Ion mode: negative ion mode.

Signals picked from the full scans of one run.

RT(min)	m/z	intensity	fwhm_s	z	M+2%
4.22	438.183	4.6e1	3	-	-
4.25	591.278	4.9e1	3	-	-
4.25	389.130	4.4e1	3	-	-
4.26	593.153	1.9e3	3	1	8
4.26	646.067	6.5e1	4	-	-
4.27	402.092	6.9e2	3	-	-
4.28	404.095	9.7e1	3	-	-
4.29	420.040	9.4e1	3	-	-
4.29	235.122	7.4e1	2	-	-
4.32	581.190	6.9e1	3	-	-
4.37	753.235	2.6e2	4	1	15
4.41	404.094	4.5e1	3	-	-
4.41	402.095	3.2e2	4	-	-
4.46	797.334	9.5e1	3	1	-
4.48	813.334	9.5e1	3	-	-
4.52	480.068	4.3e2	4	-	-
4.52	482.068	5.6e1	4	-	-
4.52	477.058	3.0e3	3	-	-
4.52	446.049	8.4e2	3	-	-
4.52	478.070	7.9e2	3	-	-
4.52	447.056	5.7e2	3	-	-
4.52	479.068	5.6e2	3	-	-
4.52	575.990	1.2e2	3	-	-
4.52	509.059	8.5e1	4	-	-
4.53	448.074	2.1e3	3	-	-
4.53	464.076	6.2e2	4	-	-
4.53	449.084	4.7e2	4	-	-
4.53	450.080	4.1e2	3	1	-
4.54	466.077	1.1e2	4	1	-
4.56	432.203	1.1e2	4	-	-
4.56	485.117	6.6e1	3	-	-
4.57	530.115	1.8e2	3	-	-
4.57	510.059	5.9e1	4	-	-
4.58	753.236	8.5e1	3	1	-
4.61	577.157	1.8e3	4	1	-
4.62	676.077	9.6e1	3	-	-
4.63	795.241	5.0e1	4	-	-
4.67	427.204	4.2e1	2	-	-
4.69	329.142	1.5e2	4	-	-
4.69	359.156	7.2e1	3	1	-
4.69	620.126	5.4e1	4	-	-
4.70	521.210	1.5e2	4	-	-
4.70	522.205	5.1e1	5	-	-
4.74	454.030	4.6e1	3	-	-
4.74	116.930	4.3e1	21	-	-
4.79	717.288	6.0e1	9	-	-
4.79	594.099	7.0e2	4	1	15
4.80	533.171	6.1e1	4	-	-
4.81	341.121	1.9e2	4	-	-
4.81	389.128	1.2e2	8	-	-
4.81	387.174	5.9e1	3	-	-
4.81	562.068	5.5e1	3	-	-
4.82	753.239	6.1e1	4	-	-
4.88	510.198	7.1e1	4	-	-
4.89	483.999	2.6e2	6	-	-
4.89	309.105	1.1e2	3	-	-
4.89	456.008	1.1e2	8	1	-
4.89	455.044	5.6e1	8	-	-
4.89	505.142	5.5e1	3	-	-
4.90	439.000	3.4e2	4	1	17
4.90	223.045	2.1e3	3	-	-
4.90	732.068	1.7e3	4	1	20
4.90	164.045	7.5e2	5	-	-
4.90	339.076	7.0e2	4	1	-
4.90	703.117	4.4e2	5	1	-
4.90	208.039	3.3e2	4	-	-
4.90	179.072	3.3e2	4	1	-
4.90	731.067	3.2e2	5	-	-
4.90	149.026	1.5e2	5	-	-
4.90	225.068	1.4e2	4	-	-
4.90	717.096	1.2e2	4	-	-
4.90	165.055	1.2e2	5	-	-
4.90	223.421	9.8e1	3	-	-
4.90	561.135	8.2e1	7	-	-
4.90	736.076	7.7e1	5	-	-
4.90	649.188	7.2e1	4	-	-
4.90	239.062	6.8e1	4	-	-
4.90	147.046	6.5e1	3	-	-
4.90	463.942	5.7e1	3	-	-
4.90	748.061	5.1e1	4	-	-
4.90	1072.163	4.8e1	4	-	-
4.90	695.154	4.7e1	3	-	-
4.90	338.073	4.7e1	4	-	-
4.90	1074.169	4.5e1	3	-	-
4.90	518.155	4.2e1	2	-	-
4.91	677.141	1.7e3	5	1	22
4.91	427.106	3.4e2	8	1	-
4.91	730.062	3.1e2	9	-	-
4.91	517.143	1.5e2	4	-	-
4.91	222.057	1.4e2	8	-	-
4.91	401.129	1.2e2	8	-	-
4.91	1073.146	9.4e1	3	-	-
4.91	445.120	7.8e1	4	-	-
4.91	163.041	6.7e1	10	-	-
4.91	711.152	6.5e1	7	-	-
4.91	1071.143	6.4e1	4	-	-
4.91	166.064	4.2e1	3	-	-
4.91	749.075	4.1e1	4	-	-
4.92	224.067	6.2e2	5	-	-
4.92	395.014	7.6e1	4	-	-
4.92	209.046	6.2e1	4	-	-
4.92	485.001	5.6e1	6	-	-
4.92	665.137	5.4e1	6	-	-
4.96	492.065	1.3e3	4	1	16
4.97	704.113	6.9e1	4	-	-
4.97	463.949	6.3e1	9	-	-
4.97	533.174	4.4e1	5	-	-
4.98	223.055	1.1e3	4	-	-
4.98	734.074	1.4e2	4	-	-
4.98	392.994	4.9e1	5	-	-
4.98	143.954	4.7e1	4	-	-
4.98	716.047	4.7e1	3	-	-
4.98	187.944	4.5e1	4	-	-
4.99	133.014	6.0e2	4	-	-
4.99	115.003	2.7e2	5	1	-
4.99	701.124	1.2e2	6	-	-
4.99	165.052	6.1e1	2	-	-
4.99	463.940	5.8e1	6	-	-
4.99	526.008	5.6e1	4	-	-
4.99	178.068	4.4e1	4	-	-
5.00	134.021	4.3e1	6	-	-
5.01	428.116	5.3e1	5	1	-
5.02	494.083	7.5e2	4	1	15
5.06	519.193	6.2e1	3	-	-
5.07	357.141	9.9e1	5	-	-
5.12	416.109	3.9e2	4	-	-
5.13	469.215	1.6e2	4	-	-
5.18	450.096	8.1e1	3	-	-
5.26	416.114	7.7e1	4	-	-
5.27	500.167	6.5e1	5	-	-
5.28	462.076	4.0e3	3	-	-
5.28	463.095	1.3e3	5	-	-
5.28	561.013	1.9e2	5	-	-
5.29	464.090	1.2e3	5	-	-
5.29	478.089	1.1e3	6	1	20
5.29	465.101	2.4e2	4	-	-
5.29	501.171	6.1e1	6	-	-
5.29	137.012	4.9e1	60	-	-
5.29	562.026	5.5e1	4	-	-
5.29	414.098	4.3e1	3	-	-
5.30	481.089	5.1e1	6	1	-
5.34	821.332	7.7e1	5	1	-
5.34	837.333	5.8e1	2	-	-
5.38	837.324	5.5e1	3	1	-
5.41	500.162	8.8e1	6	-	-
5.44	591.176	6.8e2	5	1	10
5.44	736.110	4.3e1	6	1	-
5.51	116.927	4.8e1	6	-	-
5.65	225.116	5.1e1	7	-	-
5.71	492.110	5.2e1	5	-	-
5.71	543.182	5.0e1	8	-	-
5.72	508.106	8.5e1	7	-	-
5.73	663.276	5.1e1	3	-	-
5.74	591.177	3.5e2	5	1	-
5.76	807.312	9.4e1	6	-	-
5.78	808.331	4.2e1	5	-	-
5.85	464.109	9.4e1	7	1	21
5.93	430.127	4.8e1	5	-	-
5.98	591.032	4.8e1	3	-	-
5.99	493.112	2.9e2	8	-	-
5.99	575.032	2.3e2	7	-	-
5.99	547.038	5.4e1	6	-	-
5.99	953.244	5.4e1	3	-	-
5.99	529.025	5.3e1	6	-	-
5.99	591.184	4.2e1	5	-	-
6.00	476.091	4.3e3	5	-	-
6.00	477.108	1.4e3	6	-	-
6.00	478.109	1.4e3	7	-	-
6.00	479.120	2.5e2	6	-	-
6.00	480.113	9.5e1	6	-	-
6.00	495.110	4.7e1	4	-	-
6.01	1006.145	4.4e1	5	-	-
6.02	494.108	2.5e2	9	-	-
6.02	576.041	7.5e1	6	-	-
6.03	492.105	1.4e3	8	-	-
6.22	591.178	7.2e1	16	-	-
6.25	137.011	4.4e1	58	-	-
6.30	519.325	7.1e1	12	-	-
6.31	591.174	5.3e1	4	-	-
6.77	444.140	6.5e1	6	-	-
6.79	444.145	5.5e1	9	-	-
7.25	137.011	4.4e1	48	-	-
8.17	137.010	4.1e1	32	-	-
8.41	115.922	4.1e1	38	-	-
8.97	530.092	1.5e2	9	1	-
9.03	115.921	5.2e1	40	-	-
10.57	115.921	5.0e1	18	-	-
10.86	125.875	4.6e1	4	-	-
10.89	115.922	6.4e1	18	-	-
11.37	265.151	5.7e1	12	-	-
11.61	265.152	5.0e1	6	-	-
11.84	265.151	4.4e1	6	-	-
12.63	311.178	4.2e1	5	-	-
12.64	311.171	4.3e1	7	-	-
12.77	485.289	6.4e1	21	-	-
12.94	311.175	4.5e1	5	-	-
13.12	485.286	6.5e1	12	-	-
14.16	134.897	5.8e1	33	-	-
14.51	325.190	4.2e1	17	-	-
14.62	655.435	4.3e1	4	-	-
14.72	325.187	4.7e1	20	-	-
14.74	117.929	4.8e1	41	-	-
14.78	405.278	4.9e1	5	1	-
14.93	325.191	4.3e1	3	-	-
14.94	199.853	4.8e1	7	-	-
15.01	117.926	5.1e1	4	-	-
15.03	144.923	4.7e1	8	-	-
15.15	144.923	4.7e1	7	-	-
15.17	199.856	7.6e1	14	-	-
15.20	395.262	4.8e1	6	-	-
15.21	395.270	4.7e1	9	-	-
15.22	136.893	4.6e1	26	-	-
15.26	216.859	5.3e1	13	-	-
15.33	116.926	3.7e2	101	-	-
15.37	117.928	8.7e1	46	-	-
15.39	144.926	5.1e1	29	-	-
15.40	216.856	5.9e1	7	-	-
15.43	101.933	4.3e1	11	-	-
15.46	405.271	1.2e2	5	-	-
15.57	113.927	4.3e1	13	-	-
15.61	125.931	4.5e1	40	-	-
15.64	406.278	4.5e1	12	-	-
15.69	117.928	7.6e1	43	-	-
15.74	200.860	9.1e1	35	-	-
15.75	199.854	1.0e2	43	-	-
15.80	125.931	4.3e1	17	-	-
15.83	355.166	5.6e1	6	-	-
15.93	406.278	4.5e1	25	-	-
15.97	467.324	1.5e2	7	-	-
15.97	468.322	5.6e1	9	-	-
16.07	101.934	4.9e1	34	-	-
16.28	101.935	5.1e1	20	-	-
16.30	200.860	1.1e2	45	-	-
16.30	683.514	2.5e2	14	-	-
16.31	741.434	7.0e1	3	-	-
16.34	684.517	1.5e2	11	1	-
16.35	113.928	4.7e1	21	-	-
16.38	101.932	4.6e1	19	-	-
16.40	117.928	5.6e1	3	-	-
16.42	573.445	1.5e2	12	-	-
16.44	423.332	7.4e1	4	-	-
16.45	572.439	3.5e2	15	-	-
16.45	495.316	2.1e2	6	-	-
16.46	495.321	2.0e2	6	1	-
16.53	523.355	7.7e1	4	-	-
16.58	451.326	9.1e2	4	1	7
16.59	452.330	2.9e2	5	1	-
16.63	467.353	7.2e1	4	1	-
16.63	713.488	4.4e1	15	1	-
16.80	113.928	4.3e1	34	-	-
16.84	465.335	4.6e1	5	-	-
16.90	406.277	4.4e1	14	-	-
16.91	437.347	5.0e2	4	1	8
16.92	805.630	7.4e1	21	-	-
16.98	112.987	1.2e2	99	-	-
17.00	791.508	6.3e1	4	-	-
17.01	234.827	5.5e1	5	-	-
17.03	495.355	1.1e2	3	1	-
17.03	572.430	4.8e1	7	-	-
17.05	115.917	4.7e2	170	-	-
17.05	113.927	5.2e1	2	-	-
17.06	465.338	1.7e3	4	1	8
17.06	134.895	2.9e2	53	-	-
17.06	100.933	2.6e2	161	-	-
17.06	136.894	1.4e2	45	-	-
17.06	452.417	4.2e1	3	-	-
17.08	200.860	1.4e2	53	-	-
17.09	479.327	2.1e2	4	1	-
17.10	806.645	4.7e1	8	-	-
17.10	698.527	4.2e1	7	-	-
17.11	699.514	4.9e1	5	-	-
17.13	697.526	7.3e1	5	-	-
17.13	234.823	7.1e1	10	-	-
17.13	218.827	5.9e1	6	-	-
17.14	199.853	1.1e2	28	-	-
17.14	113.928	5.5e1	42	-	-
17.17	481.337	3.9e2	7	1	-
17.17	201.860	4.4e1	15	-	-
17.17	234.825	7.6e1	7	-	-
17.19	451.360	6.3e2	3	1	-
17.21	218.825	4.1e1	3	-	-
17.23	806.630	5.9e1	6	-	-
17.23	805.640	7.0e1	6	-	-
17.28	479.353	1.0e2	4	1	-
17.28	669.533	2.5e2	7	1	17
17.28	101.934	6.0e1	76	-	-
17.30	805.628	7.6e1	15	-	-
17.38	135.897	5.2e1	24	-	-
17.40	697.528	7.6e1	9	1	-
17.40	699.514	5.5e1	6	-	-
17.43	144.926	6.1e1	24	-	-
17.45	218.829	5.1e1	27	-	-
17.46	467.328	6.4e1	10	1	-
17.48	667.525	4.6e1	8	-	-
17.51	234.823	7.0e1	6	-	-
17.53	805.638	7.4e1	13	-	-
17.54	465.359	1.2e2	5	-	-
17.55	695.546	4.2e1	7	-	-
17.56	200.860	1.1e2	13	-	-
17.56	199.853	8.3e1	12	-	-
17.58	117.926	6.3e1	61	-	-
17.60	214.837	5.6e1	5	-	-
17.61	669.501	1.4e2	6	1	-
17.61	670.514	7.2e1	4	-	-
17.61	223.805	5.7e1	6	-	-
17.61	212.839	4.7e1	4	-	-
17.61	123.905	8.1e1	7	-	-
17.61	132.872	5.4e1	12	-	-
17.61	125.901	4.9e1	7	-	-
17.62	114.937	6.4e1	6	-	-
17.62	134.866	6.0e1	8	-	-
17.63	405.273	2.5e2	51	1	-
17.63	465.349	5.5e1	4	-	-
17.66	529.429	5.4e1	8	-	-
17.71	719.491	4.6e1	4	-	-
17.72	697.491	2.9e2	4	1	24
17.72	117.926	4.8e1	6	-	-
17.72	451.340	4.5e1	4	-	-
17.75	465.348	4.6e1	6	-	-
17.78	199.856	5.3e1	3	-	-
17.79	123.906	5.1e1	3	-	-
17.82	110.943	5.6e2	2	-	-
17.82	102.912	4.5e2	2	-	-
17.82	146.903	4.2e2	2	-	-
17.82	334.790	4.1e2	2	-	-
17.82	114.940	2.9e2	2	-	-
17.82	104.911	2.8e2	2	-	-
17.82	158.933	2.1e2	2	-	-
17.82	157.934	1.2e2	2	-	-
17.82	689.613	1.2e2	3	-	-
17.82	636.631	1.1e2	3	-	-
17.82	145.932	8.8e1	3	-	-
17.83	180.865	6.9e2	2	-	-
17.83	178.867	5.7e2	2	-	-
17.83	136.873	4.3e2	2	-	-
17.83	134.876	4.2e2	2	-	-
17.83	138.871	3.7e2	2	-	-
17.83	174.832	3.1e2	2	-	-
17.84	170.836	3.6e2	4	-	-
17.84	172.834	3.3e2	4	-	-
17.84	168.839	2.5e2	4	-	-
17.84	146.939	1.0e2	3	-	-
17.84	115.922	9.6e1	3	-	-
17.86	116.928	2.1e2	5	-	-
17.86	125.875	1.6e2	7	-	-
17.86	206.830	6.4e1	4	-	-
17.87	134.896	2.1e2	2	-	-
17.87	198.816	6.9e1	2	-	-
17.88	201.805	2.9e2	3	-	-
17.88	269.745	8.4e1	3	-	-
17.88	267.747	7.3e1	3	-	-
17.88	161.850	7.2e1	3	-	-
17.88	314.736	6.2e1	5	-	-
17.88	312.740	5.1e1	4	-	-
17.88	260.776	4.8e1	2	-	-
17.88	164.839	2.9e2	3	1	26
17.89	358.733	4.1e1	4	-	-
17.90	127.873	1.2e2	6	-	-
17.90	126.883	9.1e1	9	-	-
17.90	128.880	6.7e1	8	-	-
17.91	207.838	6.8e1	6	-	-
17.91	287.799	6.0e1	4	-	-
17.94	136.910	7.5e1	9	-	-
17.94	297.827	6.2e1	7	-	-
17.94	170.874	4.3e1	6	-	-
17.94	253.842	5.8e1	8	-	-
17.94	172.870	4.4e1	4	-	-
17.95	218.873	7.8e1	5	-	-
17.95	297.833	6.1e1	8	-	-
17.96	180.902	8.1e1	9	-	-
17.96	560.689	4.4e1	8	-	-
17.96	103.921	4.2e1	10	-	-
17.97	654.658	5.1e1	12	-	-
17.97	182.895	4.4e1	7	-	-
17.97	609.665	4.3e1	4	-	-
17.98	615.711	5.1e1	7	-	-
17.98	654.641	4.3e1	4	-	-
17.99	190.931	1.4e2	16	-	-
17.99	307.858	1.1e2	6	-	-
17.99	173.874	9.6e1	17	-	-
17.99	570.722	7.1e1	3	-	-
18.00	102.950	1.5e2	20	-	-
18.00	263.870	1.1e2	17	-	-
18.00	217.864	8.2e1	21	-	-
18.00	541.720	5.5e1	10	-	-
18.01	146.940	1.2e2	20	-	-
18.02	453.792	6.2e1	8	-	-
18.02	145.934	4.8e1	19	-	-
18.02	568.708	4.7e1	3	-	-
18.04	570.715	7.8e1	6	-	-
18.04	174.879	6.1e1	9	-	-
18.05	307.861	1.2e2	11	-	-
18.07	570.721	6.1e1	8	-	-
18.09	334.799	4.3e1	9	-	-
18.11	453.792	5.1e1	3	-	-
18.12	352.857	4.4e1	4	-	-
18.12	174.878	4.1e1	8	-	-
18.23	173.872	4.4e1	7	-	-
